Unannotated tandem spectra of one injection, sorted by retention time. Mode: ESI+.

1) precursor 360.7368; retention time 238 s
m/z (Th)  rel_int
130.0534  6
140.1413  7
147.0733  11
169.1263  6
197.1278  6
226.1039  4
227.0630  5
227.0979  11
244.1256  100
245.1315  11
253.1829  5
253.2194  46
281.1675  6
281.2158  46
282.2215  16

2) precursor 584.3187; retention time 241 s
m/z (Th)  rel_int
183.1475  20
185.1664  17
213.0889  8
217.1305  7
229.1527  15
230.1111  100
231.1180  19
245.1281  8
259.1170  15
260.1236  8
263.1376  17
268.1636  7
303.2022  13
326.2072  34
331.1977  11
332.2029  13
342.1773  10
344.1812  12
356.1720  7
360.1954  10
469.2523  17
584.3187  10

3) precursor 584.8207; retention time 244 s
m/z (Th)  rel_int
116.0731  12
183.1458  18
199.1038  12
204.1371  10
229.1112  9
230.0695  8
230.1118  100
231.1174  15
241.1545  9
244.1367  11
245.1255  34
261.1261  11
268.1876  9
303.2044  18
326.2055  19
331.2037  15
338.1276  10
342.1855  15
344.1823  32
360.1872  12
575.3268  11
583.3112  10

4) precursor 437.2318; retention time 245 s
m/z (Th)  rel_int
84.0441   15
114.0854  13
116.0706  10
118.0832  26
172.1142  34
173.1274  9
187.1067  9
205.1216  100
212.1412  14
226.1188  21
229.1472  28
231.1636  13
278.1130  10
296.0999  12
319.1852  25
320.1670  14
323.1714  51
335.1656  13
347.1876  46
348.0966  9
348.1818  18
390.1779  10

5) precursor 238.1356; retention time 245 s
m/z (Th)  rel_int
92.0513   2
121.0809  11
122.0818  4
163.0750  5
192.1675  3
193.1757  1
226.9986  4
238.1342  100

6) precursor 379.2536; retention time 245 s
m/z (Th)  rel_int
86.0950   20
103.0600  20
171.1104  18
176.0932  13
178.1301  57
179.1365  13
180.1426  18
193.0974  15
204.1374  13
206.1296  29
209.1488  20
228.0643  15
229.0875  16
229.1555  100
235.1404  31
278.2203  14
291.2191  20
319.1914  16
320.2141  16
332.1978  13
371.1859  16
377.1582  16

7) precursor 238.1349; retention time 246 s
m/z (Th)  rel_int
105.0333  8
106.0700  7
117.0667  10
163.0753  21
192.1617  9
220.0844  6
238.1326  100

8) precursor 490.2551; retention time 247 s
m/z (Th)  rel_int
90.0579   4
120.0836  5
167.1224  6
229.1555  100
230.1596  13
245.1254  5
258.0803  6
312.2063  4
331.1503  6
359.0460  4
359.1584  13
360.1672  7
472.2499  5
490.2544  13

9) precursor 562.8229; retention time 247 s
m/z (Th)  rel_int
116.0621  21
118.0805  50
171.1502  50
179.0720  20
199.1177  26
199.1401  75
227.1003  68
229.1270  26
229.1560  100
230.1100  63
244.1344  28
245.1342  36
285.1284  32
326.1805  28
342.1758  25
344.1769  54
345.1993  34
455.2661  24
463.7582  24
472.2424  28
472.2933  23
560.3369  20

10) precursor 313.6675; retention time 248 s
m/z (Th)  rel_int
116.0710  65
120.0772  4
160.0483  18
178.0613  26
183.1483  12
185.1475  6
188.0194  7
188.0509  14
200.1624  5
206.0073  5
206.0571  34
207.0544  7
211.1364  5
255.1197  5
273.1361  100
274.1408  22
277.2096  6
301.1328  44
302.1304  5

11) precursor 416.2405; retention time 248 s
m/z (Th)  rel_int
130.0695  5
158.1092  5
182.1120  5
206.0478  5
211.1432  6
213.1217  14
226.0998  6
229.1586  7
242.0638  5
244.1342  6
255.1776  6
257.1492  100
258.1316  9
293.1625  5
295.1603  8
295.2264  6
297.1840  9
327.1252  6
345.1287  7
398.2413  5
414.2953  14
416.2394  56

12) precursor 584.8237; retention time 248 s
m/z (Th)  rel_int
197.0998  4
213.0820  12
229.1528  10
230.1133  100
231.1071  10
245.1264  4
252.1364  8
292.0942  4
303.2036  18
322.1930  5
331.1976  14
332.1976  6
337.2267  5
365.2245  4
399.1998  6
575.3085  4

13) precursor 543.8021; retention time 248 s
m/z (Th)  rel_int
110.0753  8
116.0706  100
117.0786  12
155.1228  8
183.1495  25
187.1427  8
194.1249  9
227.1199  11
229.1518  40
233.1304  16
236.0975  9
245.1072  21
255.1127  9
261.1291  15
263.1458  12
302.1560  10
310.2273  9
326.2162  12
368.2711  8
399.1975  10
418.1776  9
428.2001  9

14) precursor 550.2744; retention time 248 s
m/z (Th)  rel_int
116.0738  67
121.0843  38
166.0905  35
183.1492  72
200.1076  35
201.1289  45
207.1169  35
215.1436  44
229.1501  80
230.1122  100
231.1197  41
235.1470  33
245.1297  40
252.1492  46
253.2330  40
263.1358  39
326.2154  77
337.2254  84
338.2298  66
358.2085  32
359.1610  85
380.1478  34

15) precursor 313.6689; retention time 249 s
m/z (Th)  rel_int
87.1023   6
116.0710  100
160.0262  14
160.0509  11
178.0613  36
183.1445  11
188.0459  22
200.1319  6
200.1660  48
205.0713  11
206.0565  38
208.0589  7
217.0750  12
255.1201  12
273.1361  88
274.1323  21
277.2168  13
295.2335  11
297.1754  7
301.1269  41
302.1172  12
312.1608  13

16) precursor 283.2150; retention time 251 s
m/z (Th)  rel_int
105.0674  32
159.1209  13
169.1557  11
227.1599  10
228.1562  8
237.0508  9
257.1854  13
266.0550  3
266.2320  8
278.1509  12
283.2182  100

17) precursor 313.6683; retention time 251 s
m/z (Th)  rel_int
86.0918   24
116.0725  35
117.0710  34
133.0959  29
160.0488  24
165.0804  35
175.0963  26
178.0494  22
200.1626  100
213.1398  21
231.0667  17
267.0794  21
268.1135  23
268.2141  20
273.1345  70
277.2096  19
280.1497  21
295.2220  33
296.1928  20
296.2589  23
301.1369  69
303.1179  19

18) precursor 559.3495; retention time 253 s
m/z (Th)  rel_int
116.0731  18
199.1448  16
204.1401  32
217.1314  7
225.1213  7
229.1550  100
230.1488  11
244.1302  16
245.1214  10
263.1332  9
303.2082  72
304.2065  10
305.2134  7
331.2024  58
332.2026  14
344.1840  16
360.1924  38
361.1907  8
511.2749  10
556.3151  7
557.3233  7
559.3495  61

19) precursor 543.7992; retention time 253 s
m/z (Th)  rel_int
116.0705  89
117.0729  34
138.1270  23
148.0520  14
181.0994  15
188.1429  15
192.1026  20
201.1013  12
213.1252  16
215.1384  29
229.1542  100
230.1145  35
234.1358  14
261.1257  35
265.1370  14
283.1588  12
285.1927  19
286.2048  15
358.1898  16
444.2745  13
506.2651  13
541.3384  70

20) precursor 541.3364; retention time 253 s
m/z (Th)  rel_int
116.0527  22
116.0716  34
166.1238  17
183.0591  15
203.1016  13
215.1383  17
218.0944  16
223.1384  16
225.1018  15
229.1569  100
233.1343  25
241.1242  13
245.1062  25
261.1027  14
272.1672  14
285.1932  25
289.1287  14
313.1941  17
386.1777  17
393.1848  14
399.1207  15
541.3393  58

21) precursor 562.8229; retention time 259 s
m/z (Th)  rel_int
116.0732  21
118.0882  28
169.1226  26
170.0553  26
171.1509  56
199.1090  22
199.1440  30
214.1212  21
227.1032  60
229.1021  29
229.1608  21
244.1266  31
245.1145  54
269.1812  31
272.1716  25
344.1852  100
361.2106  21
399.1982  28
400.1946  22
455.2435  38
472.2046  22
472.2938  31

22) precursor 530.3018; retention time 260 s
m/z (Th)  rel_int
86.0999   20
102.0491  14
116.0680  22
155.0809  16
183.1480  13
186.1790  15
200.0688  13
203.0968  18
207.1114  14
212.1633  13
213.0328  20
216.1016  17
223.0776  14
229.1549  100
248.1166  19
326.1502  13
366.2210  16
412.2594  13
465.1889  14
510.7598  14
527.2302  20
530.2960  52

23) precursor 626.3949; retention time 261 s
m/z (Th)  rel_int
116.0770  6
203.1099  9
211.1435  11
211.1880  6
229.1550  19
230.1569  8
238.1044  8
239.2090  22
245.1119  13
253.1230  8
263.1383  44
267.2072  13
286.1638  6
287.1898  7
326.2065  9
327.2070  10
337.2280  6
360.1865  100
361.1899  28
594.3275  6
624.2811  7
626.3884  25

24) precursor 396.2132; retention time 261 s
m/z (Th)  rel_int
86.0942   20
116.0709  14
120.0517  15
120.0834  18
148.0612  15
173.0449  13
212.0596  22
229.1050  17
229.1538  100
230.1586  50
240.0495  29
258.0536  19
265.1682  16
266.1296  15
281.2180  14
321.1263  22
326.0533  14
351.2001  19
352.2324  15
353.1246  14
353.1656  14
394.2647  14

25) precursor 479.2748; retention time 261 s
m/z (Th)  rel_int
127.0870  9
140.1431  9
155.0904  6
204.1388  26
205.1492  6
217.1293  16
218.1392  9
229.1522  100
230.1569  16
245.1259  18
246.1321  5
286.1785  9
303.2057  54
304.2029  7
331.2029  40
332.1760  6
332.2041  6
371.2169  7
383.2241  10
399.2069  20
400.2027  11
428.2560  7

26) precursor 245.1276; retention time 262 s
m/z (Th)  rel_int
172.1013  12
245.1285  100

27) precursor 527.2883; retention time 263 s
m/z (Th)  rel_int
110.0580  13
116.0700  20
188.0404  12
197.1286  13
201.0803  13
213.1201  20
217.1273  21
229.1543  100
236.1024  19
251.1559  16
255.1173  14
268.1419  13
273.1430  15
294.1488  13
297.1555  17
301.1721  13
342.1859  13
366.1590  13
373.1704  14
399.0808  13
414.1448  15
504.2288  13

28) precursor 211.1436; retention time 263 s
m/z (Th)  rel_int
155.1582  4
163.0916  6
170.0814  4
183.1454  9
184.1515  3
185.0699  2
193.0628  5
193.7855  2
211.1410  100

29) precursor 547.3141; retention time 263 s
m/z (Th)  rel_int
126.0550  4
183.1300  5
187.1025  4
209.0947  5
229.1445  6
244.9792  5
245.1128  100
246.1145  14
261.1255  4
267.1943  7
275.1384  4
278.1426  4
306.1476  5
332.1578  4
342.2372  6
344.1656  6
348.1357  4
373.1808  5
455.2604  5
456.2721  9
527.2761  5
545.3639  5

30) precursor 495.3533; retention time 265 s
m/z (Th)  rel_int
86.0968   27
116.0586  35
116.0756  49
140.1223  20
161.0782  35
162.0838  19
187.1446  25
197.1606  23
204.1028  18
215.1351  100
216.1413  34
229.1553  80
230.1591  40
253.2248  64
254.2179  21
281.2301  39
301.1741  26
303.1852  20
363.1424  21
451.2897  20
471.1889  20
493.2942  37

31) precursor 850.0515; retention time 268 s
m/z (Th)  rel_int
228.0951  10
229.1592  26
232.9355  12
242.0182  11
245.1141  22
248.9166  14
256.1653  10
284.1725  12
316.1970  12
431.9499  14
473.2731  11
523.9603  11
543.9491  11
561.9757  12
563.9721  12
655.9460  10
667.3415  10
675.9658  10
688.3292  10
808.0035  100
809.0043  22
850.0414  69

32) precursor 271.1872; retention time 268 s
m/z (Th)  rel_int
127.1144  20
183.0988  5
211.1349  24
216.0660  9
229.1006  23
254.0783  8
254.2549  18
271.1864  100

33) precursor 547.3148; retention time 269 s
m/z (Th)  rel_int
86.0949   12
182.0972  10
183.1129  10
187.1024  10
199.0729  13
212.1062  10
229.1605  40
230.1108  12
239.1952  15
245.1153  100
250.1012  13
267.1967  10
276.2044  15
305.0965  10
317.1438  11
342.1844  26
453.1711  11
485.1861  10
490.2536  11
498.6531  10
545.2994  10
547.3067  11

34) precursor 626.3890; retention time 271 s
m/z (Th)  rel_int
195.1198  5
229.1204  5
229.1532  8
231.1214  4
239.2038  15
240.2153  5
245.1147  5
263.1387  27
267.2065  8
302.1318  6
326.2091  9
344.1689  5
360.1900  100
361.1918  12
511.2653  4
623.0220  7
626.3911  41

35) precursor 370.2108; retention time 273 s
m/z (Th)  rel_int
132.1055  8
160.0552  5
178.0571  10
183.1360  4
183.1509  5
188.0453  14
189.0444  5
206.0560  18
211.1479  7
217.0715  5
229.1550  100
230.1595  10
231.1520  6
255.1272  10
273.1313  68
301.1295  32
302.1261  19

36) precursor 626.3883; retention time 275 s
m/z (Th)  rel_int
116.0713  9
183.1474  25
229.1493  24
239.2285  9
244.1301  11
246.1152  9
252.1551  10
263.1326  50
267.2086  37
273.1373  12
284.1302  9
305.1511  9
326.2078  11
344.1436  9
360.1868  100
361.1939  32
380.2033  10
437.0495  9
466.1857  9
511.2638  18
604.3954  10
626.3837  32

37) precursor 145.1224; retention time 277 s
m/z (Th)  rel_int
89.0477   9
89.0635   21
103.0786  9
122.0132  10
128.0946  10
145.1196  100

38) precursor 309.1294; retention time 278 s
m/z (Th)  rel_int
142.0525  11
219.0946  8
227.9451  7
237.0917  6
242.0848  3
248.9570  9
260.1205  11
262.2419  7
265.2580  10
275.0952  10
293.1744  8
309.1313  100

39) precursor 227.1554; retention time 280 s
m/z (Th)  rel_int
123.1174  13
136.0649  7
181.0909  9
200.1301  7
209.0912  8
211.0899  10
227.1582  100

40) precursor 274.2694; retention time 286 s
m/z (Th)  rel_int
85.0948   15
123.1183  9
130.9422  13
135.1131  14
190.0069  22
216.0832  15
227.0565  23
230.2529  16
233.1286  31
241.1758  11
248.0983  18
255.2275  22
274.2717  100

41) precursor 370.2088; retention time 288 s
m/z (Th)  rel_int
183.1515  5
188.0427  10
211.1568  6
229.1538  100
230.0891  4
230.1625  4
231.1170  4
273.1385  21
274.1418  11
301.1290  15
355.0652  4

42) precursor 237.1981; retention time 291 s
m/z (Th)  rel_int
193.0504  3
194.1375  12
215.9727  8
220.2052  5
230.0512  8
237.1998  100

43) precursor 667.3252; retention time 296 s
m/z (Th)  rel_int
264.1113  52
265.1178  8
292.1076  100
293.1129  18

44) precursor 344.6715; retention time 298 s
m/z (Th)  rel_int
86.0937   9
88.1012   10
116.0713  100
156.0911  14
171.0836  15
183.1459  10
211.1468  8
214.1266  13
216.1489  13
230.1557  7
231.1254  14
250.0693  8
255.2325  11
268.0791  31
269.0639  10
299.1003  11
302.1237  7
323.0695  11
335.1481  93
336.1463  10
342.1473  9
343.1705  8

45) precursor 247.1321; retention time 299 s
m/z (Th)  rel_int
193.0291  6
193.1186  7
213.1893  12
229.1886  9
237.0328  2
247.1300  100

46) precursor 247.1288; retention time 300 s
m/z (Th)  rel_int
109.1035  10
135.1162  12
176.1490  11
177.0060  17
189.0871  14
199.1125  18
210.1149  5
213.1974  9
245.1263  11
247.1300  100

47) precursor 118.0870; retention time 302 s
m/z (Th)  rel_int
118.0600  14
118.0883  100

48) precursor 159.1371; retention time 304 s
m/z (Th)  rel_int
89.0624   20
90.0672   17
97.0949   13
99.0774   13
103.0543  12
103.0786  13
106.8509  6
123.1185  10
130.0673  12
139.1127  3
141.1284  4
159.1354  100

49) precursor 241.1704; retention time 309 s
m/z (Th)  rel_int
142.0831  7
173.0862  5
177.1617  7
211.1504  5
223.0884  3
225.1242  3
225.1434  4
234.0632  4
241.1701  100

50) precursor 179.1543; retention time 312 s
m/z (Th)  rel_int
123.0956  12
161.0729  19
179.1539  100

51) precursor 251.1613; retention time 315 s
m/z (Th)  rel_int
107.0855  89
129.0984  65
195.1146  100
197.1292  81
228.9956  16

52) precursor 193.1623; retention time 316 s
m/z (Th)  rel_int
131.9686  100
135.0475  71
137.0993  54

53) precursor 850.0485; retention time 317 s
m/z (Th)  rel_int
116.0736  8
172.0667  9
203.0456  9
243.1449  11
257.9574  8
324.8983  8
337.9370  9
391.0154  9
400.1624  8
431.9488  17
435.1503  10
437.1797  11
437.1985  11
460.9793  11
471.9675  11
543.9560  10
657.9160  9
676.0014  21
710.8528  8
807.9924  100
809.0090  27
850.0568  17

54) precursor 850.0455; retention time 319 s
m/z (Th)  rel_int
120.0876  8
141.0163  8
182.9556  8
227.9187  9
236.9552  17
237.9415  8
266.9203  8
311.1177  8
342.9408  10
358.9160  8
431.2135  9
437.1911  46
438.1973  9
460.9846  8
547.7500  8
561.3127  9
655.9558  12
675.9625  15
807.9977  100
808.8744  13
808.9368  10
809.0009  16

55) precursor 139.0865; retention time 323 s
m/z (Th)  rel_int
121.0719  13
139.0868  100

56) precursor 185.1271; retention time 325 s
m/z (Th)  rel_int
143.9961  12
160.9616  13
162.0058  20
163.1166  16
173.0696  4
185.1268  100

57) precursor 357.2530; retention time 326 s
m/z (Th)  rel_int
144.0816  5
177.1043  6
195.1277  8
198.1243  8
209.0935  4
212.1351  5
213.1426  5
215.1139  5
227.1140  4
245.0933  4
257.1966  5
278.1513  3
279.1614  5
297.1494  9
297.9992  3
301.1953  32
321.2434  4
328.2020  5
333.0215  5
339.2061  7
355.2352  4
357.2523  100

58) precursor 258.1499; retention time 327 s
m/z (Th)  rel_int
129.0565  39
175.9695  17
197.1243  100
198.0696  25
198.1345  30
207.1696  27
212.1385  53
213.1466  28
219.1007  42
253.9591  18
256.1540  18

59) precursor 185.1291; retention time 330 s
m/z (Th)  rel_int
163.1168  22
172.9724  19
185.1321  100

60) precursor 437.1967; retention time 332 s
m/z (Th)  rel_int
182.1239  9
225.0655  10
267.1118  7
302.1937  4
302.8694  2
389.1499  8
432.1246  4
437.1908  100

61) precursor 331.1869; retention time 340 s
m/z (Th)  rel_int
107.9618  1
120.9559  3
123.1188  4
181.1216  4
208.0463  4
253.1004  2
276.1569  9
277.1380  2
287.1165  4
310.2156  3
311.3490  1
329.2172  4
331.1884  100

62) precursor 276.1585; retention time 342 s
m/z (Th)  rel_int
80.9359   15
80.9438   14
86.0949   21
220.0797  26
221.1111  14
230.0965  14
249.1798  24
251.0757  20
260.1224  100
260.9886  4
261.1266  67
262.1323  18
265.2114  5
274.2786  20

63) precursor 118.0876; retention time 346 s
m/z (Th)  rel_int
117.0515  18
118.0868  100
118.4088  4

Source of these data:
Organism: Staphylococcus pasteuri
Instrument: maXis
Study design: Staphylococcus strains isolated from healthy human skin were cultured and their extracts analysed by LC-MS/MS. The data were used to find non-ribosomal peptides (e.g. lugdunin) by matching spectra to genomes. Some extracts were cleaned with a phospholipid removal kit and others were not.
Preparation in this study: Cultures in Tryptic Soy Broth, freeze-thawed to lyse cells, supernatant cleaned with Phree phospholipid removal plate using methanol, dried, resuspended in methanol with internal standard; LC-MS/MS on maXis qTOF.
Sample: material: bacterial culture supernatant extract; setting: healthy human skin isolate; extract: methanol; medium: Tryptic Soy Broth
Title: Staphylococcus healthy skin isolates
